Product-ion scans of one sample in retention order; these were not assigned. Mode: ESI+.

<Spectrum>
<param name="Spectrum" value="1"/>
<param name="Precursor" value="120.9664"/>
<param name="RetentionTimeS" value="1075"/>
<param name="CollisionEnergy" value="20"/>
<x>81.031</x>
<I>100</I>
</Spectrum>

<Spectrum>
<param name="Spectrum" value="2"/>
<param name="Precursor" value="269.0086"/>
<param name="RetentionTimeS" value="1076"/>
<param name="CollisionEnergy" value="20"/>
<x>104.992 186.995</x>
<I>100 10</I>
</Spectrum>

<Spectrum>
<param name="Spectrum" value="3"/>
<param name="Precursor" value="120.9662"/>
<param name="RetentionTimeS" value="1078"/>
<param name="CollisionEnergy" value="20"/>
<x>81.031</x>
<I>100</I>
</Spectrum>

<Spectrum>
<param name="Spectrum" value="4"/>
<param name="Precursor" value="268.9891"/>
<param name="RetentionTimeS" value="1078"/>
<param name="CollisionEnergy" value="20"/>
<x>104.993 186.995</x>
<I>100 9</I>
</Spectrum>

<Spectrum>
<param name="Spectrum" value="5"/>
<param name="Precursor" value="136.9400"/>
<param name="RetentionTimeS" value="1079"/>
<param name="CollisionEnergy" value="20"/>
<x>81.031</x>
<I>100</I>
</Spectrum>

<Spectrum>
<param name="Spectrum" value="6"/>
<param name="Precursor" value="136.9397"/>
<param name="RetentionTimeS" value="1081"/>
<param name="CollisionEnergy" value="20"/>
<x>81.032</x>
<I>100</I>
</Spectrum>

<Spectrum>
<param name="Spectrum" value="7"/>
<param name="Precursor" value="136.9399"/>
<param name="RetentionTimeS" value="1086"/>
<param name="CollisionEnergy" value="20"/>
<x>81.032</x>
<I>100</I>
</Spectrum>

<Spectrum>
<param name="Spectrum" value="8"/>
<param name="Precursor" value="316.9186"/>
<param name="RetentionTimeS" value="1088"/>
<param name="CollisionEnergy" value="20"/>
<x>136.940</x>
<I>100</I>
</Spectrum>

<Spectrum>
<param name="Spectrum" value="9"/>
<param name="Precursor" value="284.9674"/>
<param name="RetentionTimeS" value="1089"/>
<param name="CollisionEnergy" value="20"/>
<x>104.993 120.966 122.925 122.965 136.940 202.969</x>
<I>13 100 5 9 6 12</I>
</Spectrum>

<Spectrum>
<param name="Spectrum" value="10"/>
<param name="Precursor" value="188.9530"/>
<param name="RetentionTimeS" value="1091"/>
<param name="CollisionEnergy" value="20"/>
<x>104.993</x>
<I>100</I>
</Spectrum>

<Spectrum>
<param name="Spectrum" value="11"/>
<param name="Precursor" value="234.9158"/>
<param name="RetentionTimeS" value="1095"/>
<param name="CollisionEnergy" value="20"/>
<x>136.941</x>
<I>100</I>
</Spectrum>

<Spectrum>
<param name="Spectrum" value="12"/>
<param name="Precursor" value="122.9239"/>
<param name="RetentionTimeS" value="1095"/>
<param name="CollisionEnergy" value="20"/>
<x>81.032</x>
<I>100</I>
</Spectrum>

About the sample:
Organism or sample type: Homo sapiens
MS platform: Bruker Impact II QqTOF
Method: HILIC; SeQuant ZIC-pHILIC Column; Bruker Impact II QqTOF
Material: serum
Clinical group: compensated NAFLD-related cirrhosis
This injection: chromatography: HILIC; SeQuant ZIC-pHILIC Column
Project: Cirrhosis-related metabolomics study
Accession: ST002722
